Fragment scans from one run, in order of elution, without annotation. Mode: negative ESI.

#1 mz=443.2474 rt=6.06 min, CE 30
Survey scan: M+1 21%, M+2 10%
Product m/z, int [%]
359.1536, 100
360.1554, 4
427.2164, 58
443.2476, 6

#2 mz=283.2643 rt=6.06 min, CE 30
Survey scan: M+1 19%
Product m/z, int [%]
283.1989, 1
283.2644, 100
283.3468, 1

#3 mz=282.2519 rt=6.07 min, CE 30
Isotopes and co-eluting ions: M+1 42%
Product m/z, int [%]
63.9534, 7
104.5511, 7
110.1633, 7
165.8332, 9
212.3888, 7
282.2522, 100

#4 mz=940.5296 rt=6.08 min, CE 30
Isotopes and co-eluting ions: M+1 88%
Product m/z, int [%]
104.2065, 4
107.5113, 4
141.0168, 100
214.1648, 4

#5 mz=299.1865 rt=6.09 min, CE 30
Product m/z, int [%]
59.0138, 46
87.0088, 32
99.0455, 33
217.0042, 100
299.1899, 94

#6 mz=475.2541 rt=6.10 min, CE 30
Product m/z, int [%]
57.0351, 30
59.0139, 100
97.0665, 34
295.7585, 33
351.6814, 35
362.8076, 34

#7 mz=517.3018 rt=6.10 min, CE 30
Product m/z, int [%]
59.0137, 100
72.9929, 53
169.1354, 52
286.1401, 51
358.2054, 54

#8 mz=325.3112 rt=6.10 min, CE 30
Product m/z, int [%]
306.9954, 16
325.3137, 100

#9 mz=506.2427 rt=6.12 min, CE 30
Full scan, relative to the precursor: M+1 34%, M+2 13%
Product m/z, int [%]
61.9883, 100
106.3464, 10
110.4503, 9
245.4745, 11
330.7042, 10

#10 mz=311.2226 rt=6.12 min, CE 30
Product m/z, int [%]
110.0920, 42
311.2230, 100

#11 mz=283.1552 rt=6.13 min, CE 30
Product m/z, int [%]
283.1837, 1
283.1988, 1
283.2643, 100
283.3466, 1

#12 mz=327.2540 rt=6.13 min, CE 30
Product m/z, int [%]
59.0137, 40
73.0298, 22
87.0090, 22
309.2449, 31
327.2567, 100

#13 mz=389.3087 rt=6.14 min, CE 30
Product m/z, int [%]
54.5012, 5
59.0138, 100
83.2641, 5
87.0091, 7
99.0451, 6
104.5670, 5
184.7290, 5

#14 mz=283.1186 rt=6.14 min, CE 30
Product m/z, int [%]
283.1991, 1
283.2643, 100
283.3470, 1

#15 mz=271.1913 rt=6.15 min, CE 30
Product m/z, int [%]
87.0089, 40
116.0062, 29
227.1281, 32
264.8495, 28
266.3107, 30
271.1935, 100

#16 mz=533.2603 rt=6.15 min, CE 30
Product m/z, int [%]
58.1747, 64
125.6723, 62
168.5640, 71
192.9115, 62
361.1324, 100

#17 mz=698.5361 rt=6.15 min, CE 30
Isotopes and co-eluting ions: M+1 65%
Product m/z, int [%]
74.0247, 15
80.2269, 9
92.8422, 9
186.3456, 8
211.3853, 9
698.5366, 100

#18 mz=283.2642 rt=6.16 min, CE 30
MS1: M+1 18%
Product m/z, int [%]
283.1830, 1
283.2643, 100
283.3297, 1
283.3464, 1

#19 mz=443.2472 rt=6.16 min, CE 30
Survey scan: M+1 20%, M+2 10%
Product m/z, int [%]
359.1535, 100
360.1549, 4
427.2162, 58
428.2179, 3
443.2477, 5

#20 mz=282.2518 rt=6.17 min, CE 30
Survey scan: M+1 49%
Product m/z, int [%]
64.4555, 6
282.2526, 100

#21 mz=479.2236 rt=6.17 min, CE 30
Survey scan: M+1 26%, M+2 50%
Product m/z, int [%]
51.3158, 83
59.0137, 85
59.6368, 71
73.0298, 91
76.4559, 69
79.3004, 100
91.7427, 72
94.6188, 77
342.2620, 76

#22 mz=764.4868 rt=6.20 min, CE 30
Product m/z, int [%]
269.2488, 100
315.1960, 91
587.7325, 37
687.8935, 36

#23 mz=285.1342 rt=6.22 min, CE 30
Product m/z, int [%]
59.0136, 100

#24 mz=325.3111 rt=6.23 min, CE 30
Product m/z, int [%]
63.9578, 10
64.8869, 10
229.9031, 12
281.2108, 15
325.3132, 100

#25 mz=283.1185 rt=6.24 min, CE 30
Product m/z, int [%]
283.1828, 1
283.1984, 1
283.2644, 100
283.3468, 1

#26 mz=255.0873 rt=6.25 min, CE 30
Product m/z, int [%]
87.0085, 100
163.9071, 46
173.0453, 89
255.0872, 69

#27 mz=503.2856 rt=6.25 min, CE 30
Product m/z, int [%]
59.0138, 100
81.6148, 42
93.1995, 48
123.9298, 39
147.3469, 39
262.8303, 48

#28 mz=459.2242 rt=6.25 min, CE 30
Product m/z, int [%]
52.9460, 7
54.0626, 7
59.0138, 42
61.9885, 8
97.0665, 8
108.0364, 7
124.0511, 8
189.8178, 7
283.2641, 35
303.8152, 8
417.3660, 7
427.1544, 100
428.1570, 16
459.2296, 27

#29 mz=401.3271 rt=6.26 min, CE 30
Product m/z, int [%]
57.5857, 3
59.0138, 100
70.1750, 4
87.0086, 5
93.5938, 4
94.9507, 4

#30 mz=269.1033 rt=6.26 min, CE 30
Product m/z, int [%]
72.9934, 100
80.8683, 66
154.9686, 68
206.0786, 63
225.1505, 77

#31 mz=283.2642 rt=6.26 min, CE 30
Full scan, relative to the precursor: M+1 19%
Product m/z, int [%]
283.1829, 1
283.2644, 100
283.3468, 1

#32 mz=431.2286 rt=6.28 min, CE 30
Product m/z, int [%]
59.0139, 100
87.0091, 54
197.1557, 23
431.2337, 37

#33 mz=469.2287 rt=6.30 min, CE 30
Product m/z, int [%]
53.1807, 47
59.0140, 100
126.7097, 49
156.7048, 50
209.2350, 52
219.4895, 54
268.5474, 46
283.2654, 64

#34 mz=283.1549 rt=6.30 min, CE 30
Product m/z, int [%]
283.1827, 1
283.2642, 100
283.3468, 1

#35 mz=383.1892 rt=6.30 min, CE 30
Product m/z, int [%]
59.0139, 44
132.9503, 28
165.8053, 29
203.0544, 29
235.8682, 27
274.8513, 28
353.8177, 28
383.1917, 100

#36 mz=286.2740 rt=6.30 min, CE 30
Product m/z, int [%]
59.0139, 15
70.0844, 6
286.2729, 100

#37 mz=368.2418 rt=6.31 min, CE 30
Product m/z, int [%]
50.5715, 18
53.8608, 19
61.9883, 100
102.5858, 20
128.5655, 17
129.5742, 17
193.6444, 22
281.5690, 18

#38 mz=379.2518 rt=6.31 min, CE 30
Product m/z, int [%]
59.0138, 10
76.2954, 6
80.0972, 7
97.3195, 6
273.5342, 6
283.2642, 100
318.6428, 6

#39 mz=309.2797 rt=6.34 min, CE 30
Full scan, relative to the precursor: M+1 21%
Product m/z, int [%]
309.1831, 1
309.2065, 1
309.2799, 100
309.3745, 1

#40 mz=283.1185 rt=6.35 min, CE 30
Product m/z, int [%]
283.1833, 1
283.2643, 100
283.3465, 1

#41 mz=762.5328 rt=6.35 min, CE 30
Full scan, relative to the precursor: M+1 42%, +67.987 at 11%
Product m/z, int [%]
82.0213, 1
144.8967, 1
602.3052, 2
762.5347, 100

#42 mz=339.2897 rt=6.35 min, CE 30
Product m/z, int [%]
94.9570, 11
339.2895, 100

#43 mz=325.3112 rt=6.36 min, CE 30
Product m/z, int [%]
50.1813, 10
57.7169, 11
113.8271, 10
202.3125, 12
325.3133, 100

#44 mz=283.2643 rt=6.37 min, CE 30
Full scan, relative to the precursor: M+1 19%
Product m/z, int [%]
283.2643, 100
283.3466, 1

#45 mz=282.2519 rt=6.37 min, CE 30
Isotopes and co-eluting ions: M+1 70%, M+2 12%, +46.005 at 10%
Product m/z, int [%]
56.6071, 6
62.4509, 5
124.7063, 6
208.3441, 6
282.2526, 100

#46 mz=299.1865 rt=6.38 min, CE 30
Product m/z, int [%]
59.0138, 65
72.9259, 32
82.8808, 27
87.0088, 46
168.0294, 29
217.0037, 90
299.1898, 100

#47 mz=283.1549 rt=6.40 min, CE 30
Product m/z, int [%]
283.1843, 1
283.1988, 1
283.2642, 100
283.3294, 1
283.3463, 1

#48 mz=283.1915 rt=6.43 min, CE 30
Product m/z, int [%]
283.1841, 1
283.1991, 1
283.2643, 100
283.3467, 1

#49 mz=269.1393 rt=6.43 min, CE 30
Product m/z, int [%]
72.9933, 100

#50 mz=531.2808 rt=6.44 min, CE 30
Product m/z, int [%]
59.3805, 83
62.9553, 93
74.6472, 100
87.0088, 87
127.4151, 85
299.1985, 91
383.5677, 90

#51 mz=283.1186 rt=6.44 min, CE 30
Product m/z, int [%]
282.2527, 1
283.1840, 1
283.1990, 1
283.2643, 100
283.3470, 1

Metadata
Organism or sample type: Caenorhabditis elegans
Instrument: Thermo Orbitrap ID-X Tribrid
Sample: time: day 1 adult; method: negative mode lipidomics, C18; genotype: osm-8(dr170) ptr-23(dr180) double mutant; material: whole worms (day 1 adults); medium: NGM plates with OP50, 51 mM NaCl; chromatography: Reversed phase; Thermo Accucore Vanquish C18+ UHPLC (100 x 2.1mm, 1.5um)
Title: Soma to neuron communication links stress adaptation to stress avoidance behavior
